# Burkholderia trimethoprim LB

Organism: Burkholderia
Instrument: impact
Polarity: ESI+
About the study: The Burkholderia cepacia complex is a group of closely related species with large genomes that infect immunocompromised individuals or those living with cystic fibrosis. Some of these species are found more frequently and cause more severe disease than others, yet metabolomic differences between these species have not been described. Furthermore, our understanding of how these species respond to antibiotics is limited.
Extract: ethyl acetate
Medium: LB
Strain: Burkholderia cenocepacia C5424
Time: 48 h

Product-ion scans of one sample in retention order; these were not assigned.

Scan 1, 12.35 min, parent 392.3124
strong (>30%): 392.3129

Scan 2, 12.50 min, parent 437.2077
strong (>30%): 437.2070 307.1377 261.0428
medium (5-30%): 297.0641 279.0537 195.0119 298.1317 279.1049 204.9800 204.0174 222.9901 235.0640 186.0065 217.0532

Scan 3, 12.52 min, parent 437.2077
strong (>30%): 437.2075 307.1375 261.0430
medium (5-30%): 298.1320 279.0531 195.0125 297.0644 204.9806 279.1062 222.9905 235.0641 217.0526 186.0063 177.0015

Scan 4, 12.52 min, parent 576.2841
strong (>30%): 301.1402
medium (5-30%): 437.2080 437.7096 302.1436
weak (<5%): 251.0749

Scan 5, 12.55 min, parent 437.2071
strong (>30%): 437.2078 307.1374 298.1320 261.0425
medium (5-30%): 297.0640 279.0533 279.1060 195.0120 204.9800 222.9907 235.0631 186.0066 217.0527 177.0013

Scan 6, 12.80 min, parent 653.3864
strong (>30%): 653.3866
medium (5-30%): 375.2501 376.2536
weak (<5%): 595.3806

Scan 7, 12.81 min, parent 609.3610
strong (>30%): 609.3599
medium (5-30%): 331.2235 551.3552
weak (<5%): 333.1457

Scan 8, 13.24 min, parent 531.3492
strong (>30%): 531.3500
medium (5-30%): 473.3438

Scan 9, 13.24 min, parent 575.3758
strong (>30%): 575.3768
medium (5-30%): 517.3708 301.1399

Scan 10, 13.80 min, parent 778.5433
strong (>30%): 425.2140 376.3178
medium (5-30%): 426.2170 377.3224 427.3031 365.1928

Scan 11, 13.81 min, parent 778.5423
strong (>30%): 425.2144 376.3186 427.3030
medium (5-30%): 426.2170 377.3217 365.1923

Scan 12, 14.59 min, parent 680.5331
strong (>30%): 353.2658 350.2575 515.3962 350.7592
medium (5-30%): 515.8975 354.2692 231.1426 516.3995 351.2606

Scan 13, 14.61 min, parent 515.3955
strong (>30%): 350.2574 350.7594 515.3954 231.1427
medium (5-30%): 112.0277 223.0484 387.2421 295.1941 313.2049 131.0007 351.2602 331.2150 85.1007 240.1485

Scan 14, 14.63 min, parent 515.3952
strong (>30%): 350.2572 350.7590 231.1427 515.3958
medium (5-30%): 112.0275 223.0482 387.2421 295.1936 313.2039 131.0007 351.2597 331.2148 240.1479
weak (<5%): 85.1007

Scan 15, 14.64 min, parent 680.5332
strong (>30%): 353.2657 350.2574 515.3955 350.7592
medium (5-30%): 515.8972 354.2692 231.1425 351.2605 516.3986

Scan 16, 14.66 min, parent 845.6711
strong (>30%): 350.2572 350.7589 515.3955
medium (5-30%): 515.8975 351.2601 516.3981

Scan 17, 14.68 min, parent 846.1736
strong (>30%): 350.2574 350.7592 515.3953
medium (5-30%): 515.8971 351.2606 516.3991

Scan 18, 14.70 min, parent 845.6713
strong (>30%): 350.2575 515.3952 350.7592
medium (5-30%): 515.8975 351.2607 516.3990

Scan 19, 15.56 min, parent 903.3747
strong (>30%): 903.3763 119.0847 181.0260
medium (5-30%): 375.1364 493.2145 83.0485 785.2982 345.1243 215.0462 667.2247 376.1400 333.1236

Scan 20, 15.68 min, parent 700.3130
strong (>30%): 659.2859 660.2909
medium (5-30%): 563.5027 661.2940
weak (<5%): 665.7840 147.1158

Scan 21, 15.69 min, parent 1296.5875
strong (>30%): 659.2869 1296.5868 660.2908
medium (5-30%): 977.9382 977.4352 1293.0773 1293.5774 978.4383 1294.0834 1294.5859 661.2924 1292.5751
weak (<5%): 975.4405 978.9402

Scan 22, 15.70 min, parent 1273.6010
strong (>30%): 637.3047 1273.6017 638.3083
medium (5-30%): 581.2419 639.3125

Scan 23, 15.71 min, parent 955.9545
strong (>30%): 637.3047 638.3082 581.2424
medium (5-30%): 582.2454 639.3121

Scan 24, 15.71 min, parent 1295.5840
strong (>30%): 659.2869 1295.5844 1293.0789 1293.5820 660.2906
medium (5-30%): 1294.0836 1292.5746 977.4365 977.9362 974.9296 978.4381 1293.9176 637.3047 974.4269

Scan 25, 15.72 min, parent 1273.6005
strong (>30%): 637.3048 1273.6028 638.3082
medium (5-30%): 581.2420 639.3116
weak (<5%): 582.2468

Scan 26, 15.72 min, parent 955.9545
strong (>30%): 637.3049 638.3083 581.2424
medium (5-30%): 582.2467 639.3113

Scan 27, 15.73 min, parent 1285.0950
strong (>30%): 637.3049 659.2869 1273.6012 638.3083
medium (5-30%): 1274.6049 660.2907 1285.0945 966.9464 1275.6094 581.2413 966.4405 967.4454 639.3113
weak (<5%): 661.2942

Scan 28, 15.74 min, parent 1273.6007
strong (>30%): 637.3054 1273.6030 638.3086
medium (5-30%): 581.2426 639.3115
weak (<5%): 582.2464

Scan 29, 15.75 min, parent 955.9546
strong (>30%): 637.3052 638.3091
medium (5-30%): 581.2427 582.2468 639.3119

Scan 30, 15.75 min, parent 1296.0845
strong (>30%): 659.2870 660.2900 1296.0852
medium (5-30%): 977.9372 977.4343 1293.5804 1293.0795 978.4385 1294.0823 1292.5773 1294.5833 661.2922
weak (<5%): 637.3032

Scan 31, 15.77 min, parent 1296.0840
strong (>30%): 659.2866 1296.0851 660.2900
medium (5-30%): 977.9370 977.4348 978.4383 661.2941 1293.5819
weak (<5%): 1293.0781 978.9386

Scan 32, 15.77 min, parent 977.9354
strong (>30%): 659.2867 977.9362 660.2891
medium (5-30%): 661.2933 974.9329 975.4350

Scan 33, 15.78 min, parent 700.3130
strong (>30%): 659.2863 660.2895
medium (5-30%): 563.5015 661.2927

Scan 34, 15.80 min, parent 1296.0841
strong (>30%): 659.2869 660.2902 1296.0863
medium (5-30%): 977.9387 977.4346 978.4384 661.2934
weak (<5%): 978.9405

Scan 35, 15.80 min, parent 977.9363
strong (>30%): 659.2874 977.9379 660.2902
medium (5-30%): 661.2952 974.9314
weak (<5%): 637.3040

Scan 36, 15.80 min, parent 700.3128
strong (>30%): 659.2868 660.2896
medium (5-30%): 563.5032 661.2941

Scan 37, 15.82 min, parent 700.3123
strong (>30%): 659.2858 563.5023 660.2894
medium (5-30%): 661.2940
weak (<5%): 95.0853 109.1009

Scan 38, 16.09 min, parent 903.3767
strong (>30%): 903.3757 119.0846 375.1361 181.0253
medium (5-30%): 493.2133 83.0486 785.3007 345.1250 667.2205 376.1393 215.0460 120.0882 494.2213 91.0528

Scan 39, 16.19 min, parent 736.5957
strong (>30%): 381.2971 378.2889
medium (5-30%): 557.4427 378.7907 382.3010 557.9445 379.2925 558.4464
weak (<5%): 245.1583

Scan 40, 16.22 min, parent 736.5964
strong (>30%): 381.2969 378.2886
medium (5-30%): 557.4425 378.7905 382.3006 557.9445 558.4455 245.1579 379.2911

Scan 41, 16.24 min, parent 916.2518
strong (>30%): 378.2888 378.7902 557.4420 557.9432
medium (5-30%): 558.4448 379.2919

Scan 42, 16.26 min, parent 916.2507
strong (>30%): 378.2889 378.7907 557.4430 557.9452
medium (5-30%): 558.4462 379.2919

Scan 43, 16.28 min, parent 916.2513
strong (>30%): 378.2885 557.4435 378.7898 557.9445
medium (5-30%): 558.4459 379.2914
weak (<5%): 736.5966 737.0976 558.9501

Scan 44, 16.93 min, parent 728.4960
strong (>30%): 728.4960
medium (5-30%): 726.5033 164.0073 120.9660 726.0190 589.5195 195.0023
weak (<5%): 117.0902

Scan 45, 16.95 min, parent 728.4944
strong (>30%): 728.4970
medium (5-30%): 164.0076 726.5050 195.0026 589.5203 120.9657

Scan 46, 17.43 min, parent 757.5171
strong (>30%): 757.5178
medium (5-30%): 755.0364
weak (<5%): 117.0907

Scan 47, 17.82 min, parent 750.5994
strong (>30%): 413.2653
medium (5-30%): 414.2696 301.1409 748.5482 607.5286 608.5325

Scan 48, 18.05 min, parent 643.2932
strong (>30%): 643.2919
medium (5-30%): 121.0128 137.0084
weak (<5%): 153.0036

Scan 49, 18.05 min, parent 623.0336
strong (>30%): 621.3083 223.0519 279.1140 509.1858 623.0321 453.1234
medium (5-30%): 565.2477 215.1436 271.2038 335.1757 540.0051 224.0545

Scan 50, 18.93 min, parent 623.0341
strong (>30%): 623.0334 115.0875 121.0135 540.0035 105.0700

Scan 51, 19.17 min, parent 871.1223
strong (>30%): 871.1246 117.0905

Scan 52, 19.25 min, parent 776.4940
strong (>30%): 119.0848
medium (5-30%): 776.4925 120.0880 731.4357 111.0433 133.0645
weak (<5%): 732.4377 129.0538

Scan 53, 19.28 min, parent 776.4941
strong (>30%): 119.0853 776.4942
medium (5-30%): 731.4388 120.0880 111.0435 129.0538 133.0645
weak (<5%): 774.5628

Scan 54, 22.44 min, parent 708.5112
strong (>30%): 495.2658 708.5113 663.4523 551.3284
medium (5-30%): 496.2699 439.2025 664.4574 552.3322 607.3909 440.2065
weak (<5%): 608.3967 665.4592 497.2730

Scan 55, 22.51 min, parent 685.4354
strong (>30%): 685.4345
weak (<5%): 115.0863 683.5825 682.5792 70.0650 116.0697 116.0890

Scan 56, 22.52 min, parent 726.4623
strong (>30%): 685.4336 686.4376
medium (5-30%): 687.4406
weak (<5%): 413.2735

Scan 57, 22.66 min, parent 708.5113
strong (>30%): 495.2656 708.5095 551.3277 663.4517 496.2683
medium (5-30%): 439.2021 664.4563 552.3308 607.3909 440.2050 608.3925 497.2725
weak (<5%): 383.1394

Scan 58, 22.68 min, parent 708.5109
strong (>30%): 495.2652 708.5111 663.4530 551.3286 496.2686
medium (5-30%): 439.2041 664.4561 552.3315 607.3909 440.2067
weak (<5%): 497.2719 608.3934

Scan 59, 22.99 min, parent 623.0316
strong (>30%): 623.0320 540.0054 393.9733 558.0156 331.9527 413.9734
medium (5-30%): 351.9586

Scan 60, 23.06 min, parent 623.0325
strong (>30%): 623.0331 540.0080 393.9716 477.9894 475.9922 455.9854 413.9732

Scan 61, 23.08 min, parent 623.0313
strong (>30%): 623.0306 540.0048 393.9722 477.9927 558.0125
medium (5-30%): 413.9767

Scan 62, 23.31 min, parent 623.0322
strong (>30%): 623.0305 540.0052 477.9881 558.0164 475.9930 393.9687
medium (5-30%): 415.9741 351.9586

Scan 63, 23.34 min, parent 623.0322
strong (>30%): 623.0313 540.0068
medium (5-30%): 393.9704 475.9918 477.9896 351.9613 455.9849 558.0185 415.9734 331.9512
